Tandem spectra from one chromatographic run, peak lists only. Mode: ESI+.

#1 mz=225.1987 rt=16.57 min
VERY STRONG (over 60%): 100.110
MEDIUM (5 to 25%): 101.110; 143.119; 225.199
WEAK (up to 5%): 98.095; 103.049; 145.117

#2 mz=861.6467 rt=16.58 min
VERY STRONG (over 60%): 381.312; 382.316; 399.331; 418.339; 454.352
STRONG (25 to 60%): 355.267; 356.266; 363.310; 364.309; 373.274; 400.333; 401.330; 417.330; 455.350

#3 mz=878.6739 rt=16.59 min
VERY STRONG (over 60%): 355.263; 381.317; 382.319; 400.333; 470.381; 471.383; 862.647; 863.648
STRONG (25 to 60%): 356.271; 364.308; 399.320; 417.340; 418.334; 472.389

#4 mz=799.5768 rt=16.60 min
VERY STRONG (over 60%): 356.262; 392.170; 394.221
STRONG (25 to 60%): 355.273; 357.278; 373.067; 373.284; 375.070; 375.154; 390.178; 393.215; 395.038
MEDIUM (5 to 25%): 381.697; 391.219

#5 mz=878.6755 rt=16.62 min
VERY STRONG (over 60%): 381.315; 382.318; 470.384; 471.383; 862.646; 863.647
STRONG (25 to 60%): 355.261; 356.265; 363.307; 383.324; 399.328; 400.326; 418.336; 472.385

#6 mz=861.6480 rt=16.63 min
VERY STRONG (over 60%): 382.317; 418.341
STRONG (25 to 60%): 363.310; 364.305; 381.318; 399.324; 400.324; 417.336; 454.351
MEDIUM (5 to 25%): 109.099; 356.270; 373.268; 383.322; 401.328

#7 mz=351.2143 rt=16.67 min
VERY STRONG (over 60%): 351.215
STRONG (25 to 60%): 331.218
MEDIUM (5 to 25%): 292.061; 316.106; 332.220
WEAK (up to 5%): 274.067; 286.133; 289.213; 301.171; 308.132; 315.186; 318.108; 330.156; 343.682

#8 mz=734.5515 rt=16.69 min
VERY STRONG (over 60%): 355.264; 426.322
STRONG (25 to 60%): 373.273; 427.324; 717.530
MEDIUM (5 to 25%): 255.207; 273.220; 326.270; 351.210; 356.265; 374.280; 391.287; 428.324; 718.534

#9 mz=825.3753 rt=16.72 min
VERY STRONG (over 60%): 413.190
STRONG (25 to 60%): 414.191
MEDIUM (5 to 25%): 415.188
WEAK (up to 5%): 125.104; 416.191; 417.081; 418.099

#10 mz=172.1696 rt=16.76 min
VERY STRONG (over 60%): 116.100; 130.160
STRONG (25 to 60%): 100.002; 172.173
MEDIUM (5 to 25%): 97.011; 98.040; 112.018; 117.146; 148.041

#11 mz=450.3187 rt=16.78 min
VERY STRONG (over 60%): 414.300
STRONG (25 to 60%): 415.303
MEDIUM (5 to 25%): 321.256; 339.268; 416.305
WEAK (up to 5%): 105.069; 107.084; 109.100; 119.085; 121.096; 340.272; 432.310

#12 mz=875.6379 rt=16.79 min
VERY STRONG (over 60%): 415.303; 450.321; 451.326
STRONG (25 to 60%): 355.268; 414.301; 416.304; 433.313; 452.328; 472.310
MEDIUM (5 to 25%): 381.316; 399.318; 432.311; 467.337; 861.631

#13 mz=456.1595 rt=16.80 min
VERY STRONG (over 60%): 309.085; 454.174
STRONG (25 to 60%): 130.067; 263.092; 291.082; 355.256
MEDIUM (5 to 25%): 107.078; 264.077; 270.120; 280.142; 333.096; 343.231; 401.272; 438.159

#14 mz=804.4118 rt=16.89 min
VERY STRONG (over 60%): 804.402
MEDIUM (5 to 25%): 375.263; 662.310
WEAK (up to 5%): 293.048; 296.082; 303.110; 338.217; 354.230; 373.252; 409.159; 429.113; 445.185; 494.332; 504.192

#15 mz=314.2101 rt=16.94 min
VERY STRONG (over 60%): 314.211
STRONG (25 to 60%): 130.064
MEDIUM (5 to 25%): 91.051; 107.077; 158.059; 277.214; 295.227
WEAK (up to 5%): 103.052; 105.074; 267.139; 294.068; 296.214; 312.119; 312.244

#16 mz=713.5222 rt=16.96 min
VERY STRONG (over 60%): 553.396; 713.515
STRONG (25 to 60%): 347.230; 361.245; 554.400; 569.389
MEDIUM (5 to 25%): 100.037; 102.088; 267.134; 353.278; 362.246; 369.274; 385.243; 570.391

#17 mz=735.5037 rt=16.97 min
VERY STRONG (over 60%): 735.497
MEDIUM (5 to 25%): 493.371
WEAK (up to 5%): 293.250; 307.211; 351.202; 365.218; 393.264; 407.220; 409.241; 494.372; 549.338; 550.341; 551.328; 593.389

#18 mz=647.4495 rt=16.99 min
VERY STRONG (over 60%): 647.446
MEDIUM (5 to 25%): 100.108; 351.212
WEAK (up to 5%): 108.082; 319.206; 323.184; 329.106; 333.206; 335.232; 345.072; 352.201; 353.237; 373.277; 392.174

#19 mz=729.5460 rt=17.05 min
VERY STRONG (over 60%): 729.544
MEDIUM (5 to 25%): 102.088; 314.105; 351.207; 359.235; 361.240; 369.264; 403.119; 569.394; 570.397
WEAK (up to 5%): 100.035; 391.203; 568.381; 727.446

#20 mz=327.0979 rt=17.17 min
VERY STRONG (over 60%): 312.063
MEDIUM (5 to 25%): 105.066; 115.050; 269.050; 275.202; 277.212; 281.049; 283.073; 284.068; 291.197; 293.211; 311.057; 313.082; 325.272

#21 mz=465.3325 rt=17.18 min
VERY STRONG (over 60%): 412.283; 430.296
STRONG (25 to 60%): 413.286
MEDIUM (5 to 25%): 105.070; 291.073; 330.152; 335.235; 337.254; 353.243; 355.269; 414.296; 431.301; 432.293; 448.303

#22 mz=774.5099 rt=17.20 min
VERY STRONG (over 60%): 470.379
STRONG (25 to 60%): 130.064; 305.126; 381.317; 399.331; 417.331; 453.356; 471.378
MEDIUM (5 to 25%): 306.132; 322.154; 363.306; 382.320; 400.321; 418.333

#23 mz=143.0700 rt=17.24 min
VERY STRONG (over 60%): 113.026
STRONG (25 to 60%): 112.020; 124.992
MEDIUM (5 to 25%): 99.020; 115.052; 126.031
WEAK (up to 5%): 57.889

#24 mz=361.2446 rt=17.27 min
VERY STRONG (over 60%): 102.087; 299.145; 329.229
STRONG (25 to 60%): 98.057; 100.041; 101.041; 107.077; 114.097; 132.115; 290.112; 298.088; 302.130; 307.159; 331.199

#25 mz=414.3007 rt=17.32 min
VERY STRONG (over 60%): 414.302
STRONG (25 to 60%): 339.269
MEDIUM (5 to 25%): 105.066; 107.082; 315.177; 318.200; 321.256; 340.264
WEAK (up to 5%): 93.066; 95.087; 109.107; 278.184; 316.184; 320.216

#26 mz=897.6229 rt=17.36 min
VERY STRONG (over 60%): 414.300; 450.321
STRONG (25 to 60%): 415.303; 432.310; 451.325
MEDIUM (5 to 25%): 321.256; 339.268; 340.270; 416.309; 430.298; 433.315; 448.305; 449.308; 452.330

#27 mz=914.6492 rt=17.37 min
VERY STRONG (over 60%): 470.286
STRONG (25 to 60%): 414.299; 450.320
MEDIUM (5 to 25%): 339.268; 415.303; 430.291; 431.298; 432.306; 448.304; 449.305; 451.322; 471.290; 899.631; 900.640

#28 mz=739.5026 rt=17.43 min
VERY STRONG (over 60%): 361.243; 579.375
STRONG (25 to 60%): 379.255; 580.374; 739.496
MEDIUM (5 to 25%): 100.036; 102.088; 362.247; 380.258; 401.246; 430.296; 470.287; 497.371; 736.499

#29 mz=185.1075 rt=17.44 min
VERY STRONG (over 60%): 103.056; 104.051; 116.049
STRONG (25 to 60%): 91.049; 102.083; 109.122; 112.020; 112.109; 115.056; 142.067
MEDIUM (5 to 25%): 99.011; 105.020; 117.062; 134.952

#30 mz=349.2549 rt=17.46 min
VERY STRONG (over 60%): 331.055
STRONG (25 to 60%): 276.074; 295.226; 332.059
MEDIUM (5 to 25%): 91.051; 109.063; 115.052; 117.058; 262.200; 277.212; 304.184; 325.396; 333.142; 347.124

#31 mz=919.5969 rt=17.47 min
VERY STRONG (over 60%): 472.297
STRONG (25 to 60%): 470.291; 471.288
MEDIUM (5 to 25%): 337.262; 355.264; 414.294; 430.305; 435.085; 448.308; 450.317; 456.203; 473.309; 474.162; 475.150

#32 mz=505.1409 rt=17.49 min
VERY STRONG (over 60%): 316.099
STRONG (25 to 60%): 144.045; 362.104
MEDIUM (5 to 25%): 116.050; 270.091; 288.102; 289.102; 298.086; 299.091; 317.105; 342.069; 344.088; 360.090; 363.097

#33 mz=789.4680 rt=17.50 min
VERY STRONG (over 60%): 789.469
MEDIUM (5 to 25%): 430.285; 448.307
WEAK (up to 5%): 270.131; 303.109; 349.187; 350.192; 412.295; 426.197; 433.161; 463.196; 466.310; 470.292; 771.461

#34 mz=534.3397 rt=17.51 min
VERY STRONG (over 60%): 111.044; 517.238
STRONG (25 to 60%): 95.049; 122.059; 353.233; 361.199; 389.268; 403.253; 481.283; 504.334; 518.223; 519.219; 532.154; 532.355

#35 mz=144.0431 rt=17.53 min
VERY STRONG (over 60%): 113.027
STRONG (25 to 60%): 112.016; 144.043
MEDIUM (5 to 25%): 114.007; 115.013

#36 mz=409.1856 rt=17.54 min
VERY STRONG (over 60%): 266.127
STRONG (25 to 60%): 294.125
MEDIUM (5 to 25%): 267.133; 355.262; 356.260
WEAK (up to 5%): 91.049; 128.040; 268.141; 295.136; 391.261; 407.212

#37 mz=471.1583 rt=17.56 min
VERY STRONG (over 60%): 296.088
STRONG (25 to 60%): 303.114; 354.098
MEDIUM (5 to 25%): 130.064; 280.065; 281.071; 293.070; 294.070; 297.090; 304.113; 355.093; 431.262; 453.325; 469.216

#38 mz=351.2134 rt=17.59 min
VERY STRONG (over 60%): 351.214
WEAK (up to 5%): 98.093; 143.071; 275.219; 278.216; 296.229; 315.144; 330.145; 331.075; 331.221; 333.199; 335.216; 349.186; 349.272

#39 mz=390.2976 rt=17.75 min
VERY STRONG (over 60%): 356.294
STRONG (25 to 60%): 339.268; 354.280; 355.265; 372.291
MEDIUM (5 to 25%): 105.068; 107.083; 119.083; 321.253; 337.250; 338.262; 357.296; 373.181; 373.289

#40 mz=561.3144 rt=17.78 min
VERY STRONG (over 60%): 330.149; 503.265
STRONG (25 to 60%): 290.118; 332.161; 559.292
MEDIUM (5 to 25%): 291.127; 300.103; 314.119; 315.123; 331.149; 333.169; 387.088; 504.274; 505.277

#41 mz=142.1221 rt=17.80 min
VERY STRONG (over 60%): 112.024; 113.034
STRONG (25 to 60%): 105.189; 114.035
MEDIUM (5 to 25%): 113.250

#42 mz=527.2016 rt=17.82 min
VERY STRONG (over 60%): 527.198
STRONG (25 to 60%): 483.227
MEDIUM (5 to 25%): 275.127; 360.057; 361.053; 388.066; 484.228
WEAK (up to 5%): 142.065; 315.067; 321.122; 342.155; 470.134; 475.319; 525.343

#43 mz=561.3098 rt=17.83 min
VERY STRONG (over 60%): 330.147
STRONG (25 to 60%): 290.115; 331.152; 503.267
MEDIUM (5 to 25%): 98.093; 291.125; 307.177; 315.118; 332.168; 504.264; 527.293; 558.263; 559.301; 561.305

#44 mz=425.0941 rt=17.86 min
VERY STRONG (over 60%): 425.095
STRONG (25 to 60%): 365.125
MEDIUM (5 to 25%): 323.086; 337.104; 347.112; 351.109; 355.258; 366.133; 397.101
WEAK (up to 5%): 268.106; 322.113; 349.100; 373.268; 380.180

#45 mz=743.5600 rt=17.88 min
VERY STRONG (over 60%): 743.555
STRONG (25 to 60%): 102.090; 351.215; 375.259; 569.390; 570.389
MEDIUM (5 to 25%): 100.033; 270.243; 311.218; 326.311; 369.272; 376.261; 400.188; 415.182

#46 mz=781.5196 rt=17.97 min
VERY STRONG (over 60%): 351.213
STRONG (25 to 60%): 352.216
MEDIUM (5 to 25%): 353.222; 453.298; 454.300

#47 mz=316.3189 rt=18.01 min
VERY STRONG (over 60%): 316.319
STRONG (25 to 60%): 281.175
MEDIUM (5 to 25%): 97.062; 263.165
WEAK (up to 5%): 95.053; 105.071; 106.085; 107.065; 109.067; 123.077; 264.166; 269.186; 282.176; 299.191

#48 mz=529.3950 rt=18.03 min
VERY STRONG (over 60%): 369.272
MEDIUM (5 to 25%): 100.034; 102.089; 370.273; 527.289
WEAK (up to 5%): 275.159; 323.257; 355.060; 370.096; 371.279; 390.083; 403.150; 421.158; 509.154

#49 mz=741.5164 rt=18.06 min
VERY STRONG (over 60%): 361.244; 581.392
STRONG (25 to 60%): 375.263; 569.391; 582.390; 741.512
MEDIUM (5 to 25%): 102.088; 282.244; 321.164; 351.210; 362.239; 381.271; 401.232; 583.395

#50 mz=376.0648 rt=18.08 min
VERY STRONG (over 60%): 316.045; 376.063
STRONG (25 to 60%): 302.079; 317.044; 358.054
MEDIUM (5 to 25%): 105.064; 109.099; 284.066; 332.068; 356.256; 357.271; 358.154; 359.060; 374.242

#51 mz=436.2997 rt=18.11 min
VERY STRONG (over 60%): 374.265
STRONG (25 to 60%): 400.284
MEDIUM (5 to 25%): 299.242; 325.248; 375.271; 376.128; 376.263; 401.289; 418.290
WEAK (up to 5%): 107.081; 277.217; 311.143; 329.201; 385.258

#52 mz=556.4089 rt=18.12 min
VERY STRONG (over 60%): 117.090; 367.161
STRONG (25 to 60%): 115.069; 130.059; 272.292; 375.216; 401.259; 495.086; 521.351; 536.113; 536.271; 540.264; 541.383; 554.201

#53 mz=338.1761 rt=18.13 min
VERY STRONG (over 60%): 111.022; 268.150; 319.226; 321.139; 336.265
STRONG (25 to 60%): 105.060; 119.078; 120.048; 138.041; 301.206; 302.222; 318.234; 322.100; 322.255

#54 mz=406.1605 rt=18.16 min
VERY STRONG (over 60%): 339.071; 406.165
MEDIUM (5 to 25%): 256.085; 258.130; 284.072; 285.074; 339.201; 340.085; 345.150; 357.040; 360.240; 371.255; 387.184; 404.252

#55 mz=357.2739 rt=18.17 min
VERY STRONG (over 60%): 357.274
STRONG (25 to 60%): 105.061
MEDIUM (5 to 25%): 109.109; 119.088; 133.113; 144.094; 299.090; 313.121; 321.231; 338.268; 339.263; 340.211; 341.163; 355.188

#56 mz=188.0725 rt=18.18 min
VERY STRONG (over 60%): 115.052; 144.078
STRONG (25 to 60%): 106.889; 111.043; 130.054; 142.069; 145.069; 151.114
MEDIUM (5 to 25%): 105.037

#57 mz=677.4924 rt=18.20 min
VERY STRONG (over 60%): 677.487
MEDIUM (5 to 25%): 130.163; 351.206; 371.245
WEAK (up to 5%): 271.220; 329.244; 335.216; 349.208; 353.241; 372.249; 406.151; 500.258; 657.300; 675.354

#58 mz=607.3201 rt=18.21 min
VERY STRONG (over 60%): 376.153
STRONG (25 to 60%): 358.146
MEDIUM (5 to 25%): 302.077; 318.119; 343.122; 359.152; 374.141; 375.148; 377.160
WEAK (up to 5%): 326.128; 330.145; 340.122; 342.100; 492.175

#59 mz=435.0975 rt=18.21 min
VERY STRONG (over 60%): 435.095
MEDIUM (5 to 25%): 287.077; 373.103; 390.114
WEAK (up to 5%): 105.050; 269.073; 288.090; 311.136; 314.073; 346.112; 361.101; 374.272; 391.114; 433.180

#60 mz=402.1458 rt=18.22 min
VERY STRONG (over 60%): 338.173
MEDIUM (5 to 25%): 105.069; 130.071; 255.078; 339.173; 340.180; 342.110; 356.128; 384.181; 402.147
WEAK (up to 5%): 95.083; 137.098; 368.290; 385.210

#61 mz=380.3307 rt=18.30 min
VERY STRONG (over 60%): 380.331
MEDIUM (5 to 25%): 98.093
WEAK (up to 5%): 99.095; 105.070; 109.099; 126.121; 268.134; 364.294; 378.314

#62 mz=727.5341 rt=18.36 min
VERY STRONG (over 60%): 347.230; 567.408; 583.406; 727.532
STRONG (25 to 60%): 361.242; 367.291; 568.411
MEDIUM (5 to 25%): 100.037; 102.089; 268.264; 345.250; 383.284; 385.242; 584.408

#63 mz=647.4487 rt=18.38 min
VERY STRONG (over 60%): 647.441
MEDIUM (5 to 25%): 100.108; 312.127; 313.135
WEAK (up to 5%): 279.147; 280.089; 337.243; 338.147; 378.118; 421.160; 430.169; 629.204; 631.238; 645.279

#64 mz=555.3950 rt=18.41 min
VERY STRONG (over 60%): 555.394
STRONG (25 to 60%): 380.329
MEDIUM (5 to 25%): 98.093; 381.334; 382.344
WEAK (up to 5%): 115.070; 130.057; 383.362

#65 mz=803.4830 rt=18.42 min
VERY STRONG (over 60%): 803.484
MEDIUM (5 to 25%): 383.154
WEAK (up to 5%): 303.178; 389.257; 403.185; 422.189; 460.218; 479.244; 574.165; 606.335; 643.370; 659.354; 661.388; 662.375

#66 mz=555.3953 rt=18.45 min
VERY STRONG (over 60%): 555.393
STRONG (25 to 60%): 380.330
MEDIUM (5 to 25%): 98.093; 381.333
WEAK (up to 5%): 382.340

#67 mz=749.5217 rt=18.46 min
VERY STRONG (over 60%): 749.515
MEDIUM (5 to 25%): 349.220; 365.215; 549.339
WEAK (up to 5%): 312.133; 350.217; 405.267; 421.255; 422.209; 455.319; 467.318; 550.345; 551.343; 746.520

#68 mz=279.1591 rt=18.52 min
VERY STRONG (over 60%): 105.060; 277.036; 277.125
STRONG (25 to 60%): 91.042; 106.065; 107.090; 108.060; 133.105; 140.046; 144.081; 149.034; 185.085; 253.099; 263.140

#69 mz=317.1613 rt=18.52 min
VERY STRONG (over 60%): 269.184
STRONG (25 to 60%): 106.070; 270.185; 297.301; 317.163
MEDIUM (5 to 25%): 105.064; 109.097; 137.128; 154.075; 252.132; 271.182; 275.069; 302.167; 315.218

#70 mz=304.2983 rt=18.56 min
VERY STRONG (over 60%): 304.300
MEDIUM (5 to 25%): 91.050
WEAK (up to 5%): 92.054; 103.054; 118.061; 119.075; 129.068; 159.042; 284.174

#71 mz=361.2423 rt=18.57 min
VERY STRONG (over 60%): 343.262
STRONG (25 to 60%): 325.253; 344.269
MEDIUM (5 to 25%): 91.051; 105.064; 121.094; 277.210; 281.217; 286.080; 301.170; 307.255; 332.161; 345.250; 359.222

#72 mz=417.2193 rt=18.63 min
VERY STRONG (over 60%): 417.220
MEDIUM (5 to 25%): 288.067
WEAK (up to 5%): 102.088; 105.071; 149.003; 155.153; 289.067; 302.120; 305.172; 344.137; 355.057; 372.242; 383.297; 415.325

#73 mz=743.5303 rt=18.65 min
VERY STRONG (over 60%): 361.245; 583.406; 743.528
STRONG (25 to 60%): 102.089; 584.410
MEDIUM (5 to 25%): 100.036; 201.126; 284.259; 362.247; 383.290; 384.291; 401.238; 585.411
WEAK (up to 5%): 154.087

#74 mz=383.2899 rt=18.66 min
VERY STRONG (over 60%): 381.332
MEDIUM (5 to 25%): 98.093; 107.080; 121.074; 319.124; 351.206; 352.207; 380.337
WEAK (up to 5%): 102.081; 109.065; 125.077; 279.164; 352.077; 366.281

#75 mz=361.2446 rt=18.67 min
VERY STRONG (over 60%): 100.069; 105.066; 114.088; 359.179
STRONG (25 to 60%): 102.088; 110.107; 129.058; 161.129; 270.085; 283.250; 317.136; 318.102; 325.230; 330.132

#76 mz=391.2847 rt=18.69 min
VERY STRONG (over 60%): 309.256; 355.263
STRONG (25 to 60%): 337.251; 356.267; 373.275
MEDIUM (5 to 25%): 105.068; 107.083; 119.087; 145.102; 310.264; 319.240; 338.254; 374.275; 389.260

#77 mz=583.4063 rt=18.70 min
VERY STRONG (over 60%): 551.326
STRONG (25 to 60%): 552.332; 581.316
MEDIUM (5 to 25%): 105.069; 131.079; 274.083; 305.108; 351.159; 355.260; 383.293; 472.296; 553.332; 566.322; 567.310

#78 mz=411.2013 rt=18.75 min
VERY STRONG (over 60%): 266.129
STRONG (25 to 60%): 294.124
MEDIUM (5 to 25%): 267.134; 295.122; 356.264; 411.198
WEAK (up to 5%): 105.062; 167.061; 185.074; 268.132; 310.261; 357.276; 374.277; 409.240

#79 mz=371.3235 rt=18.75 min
VERY STRONG (over 60%): 268.262
MEDIUM (5 to 25%): 100.037; 102.088; 109.102; 269.264; 353.245; 361.245
WEAK (up to 5%): 95.080; 270.259; 284.260; 301.130; 311.202; 355.261; 362.258

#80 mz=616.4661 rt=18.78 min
VERY STRONG (over 60%): 616.459
STRONG (25 to 60%): 117.088; 291.206; 335.207; 383.293; 440.107; 599.430; 600.442
MEDIUM (5 to 25%): 102.088; 292.204; 332.172; 349.259; 600.167; 614.384

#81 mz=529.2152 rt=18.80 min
VERY STRONG (over 60%): 529.214
MEDIUM (5 to 25%): 261.056; 262.064; 277.032; 305.025
WEAK (up to 5%): 107.049; 263.071; 292.038; 295.045; 306.029; 307.030; 323.039; 514.305; 527.273

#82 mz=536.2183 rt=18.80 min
VERY STRONG (over 60%): 355.214; 369.233; 536.213
STRONG (25 to 60%): 339.185; 340.189; 353.202
MEDIUM (5 to 25%): 354.209; 356.221; 370.232; 371.163; 379.129; 533.311; 534.300
WEAK (up to 5%): 338.187

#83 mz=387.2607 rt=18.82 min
VERY STRONG (over 60%): 102.090; 341.206; 352.192; 359.204; 371.269; 385.259
STRONG (25 to 60%): 130.061; 287.263; 295.228; 331.212; 342.207; 353.220; 355.210; 373.228

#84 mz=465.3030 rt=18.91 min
VERY STRONG (over 60%): 355.253; 397.311; 415.320; 465.302
STRONG (25 to 60%): 95.044; 351.208; 353.238; 356.246; 379.293; 430.291; 447.259
MEDIUM (5 to 25%): 448.281; 449.318; 463.100

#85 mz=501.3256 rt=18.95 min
VERY STRONG (over 60%): 95.050
STRONG (25 to 60%): 111.046; 353.246; 355.257; 356.256; 371.254; 465.297
MEDIUM (5 to 25%): 271.090; 290.125; 313.088; 369.238; 440.220; 447.284; 499.244

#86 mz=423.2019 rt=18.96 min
VERY STRONG (over 60%): 280.146
STRONG (25 to 60%): 308.135
MEDIUM (5 to 25%): 281.146; 293.208; 378.298; 406.282; 423.201
WEAK (up to 5%): 105.063; 167.063; 309.143; 360.300; 371.285; 373.295; 421.254

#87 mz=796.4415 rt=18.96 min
VERY STRONG (over 60%): 796.442
MEDIUM (5 to 25%): 299.072; 308.129; 309.200; 353.096; 354.124; 422.840; 434.280; 435.193; 438.218; 537.276; 621.311; 779.456; 781.480

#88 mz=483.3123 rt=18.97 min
VERY STRONG (over 60%): 95.048; 101.056; 307.187; 310.121; 355.253
STRONG (25 to 60%): 278.031; 289.150; 308.187; 353.231; 423.180; 448.280; 466.144; 468.128; 481.237

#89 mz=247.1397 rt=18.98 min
VERY STRONG (over 60%): 130.041; 135.077
STRONG (25 to 60%): 91.050; 95.085; 98.089; 106.063; 109.059; 115.059; 206.081
MEDIUM (5 to 25%): 105.068; 113.009; 118.047; 131.046; 133.076

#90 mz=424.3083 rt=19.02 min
VERY STRONG (over 60%): 280.143
STRONG (25 to 60%): 308.140; 337.283; 355.287; 360.291; 373.304
MEDIUM (5 to 25%): 105.067; 281.150; 293.206; 309.140; 356.303; 371.283; 379.299; 406.295

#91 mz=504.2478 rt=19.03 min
VERY STRONG (over 60%): 504.251
MEDIUM (5 to 25%): 158.095; 333.195
WEAK (up to 5%): 118.069; 130.070; 285.164; 286.136; 287.155; 288.075; 290.114; 342.087; 389.260; 488.308; 502.250

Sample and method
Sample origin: Bacteria (unidentified marine isolate)
Mass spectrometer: micrOTOF-Q II
Study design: Marine bacteria isolates were grown in A1 liquid medium and extracted with ethyl acetate for molecular networking. Isolates are annotated with insecticidal and cytotoxic activity and origin.
Setting: cnidarian-associated
Medium: A1 liquid medium
Method: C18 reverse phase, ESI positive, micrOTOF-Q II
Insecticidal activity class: C
Extract: ethyl acetate
Material: bacterial culture extract
Study: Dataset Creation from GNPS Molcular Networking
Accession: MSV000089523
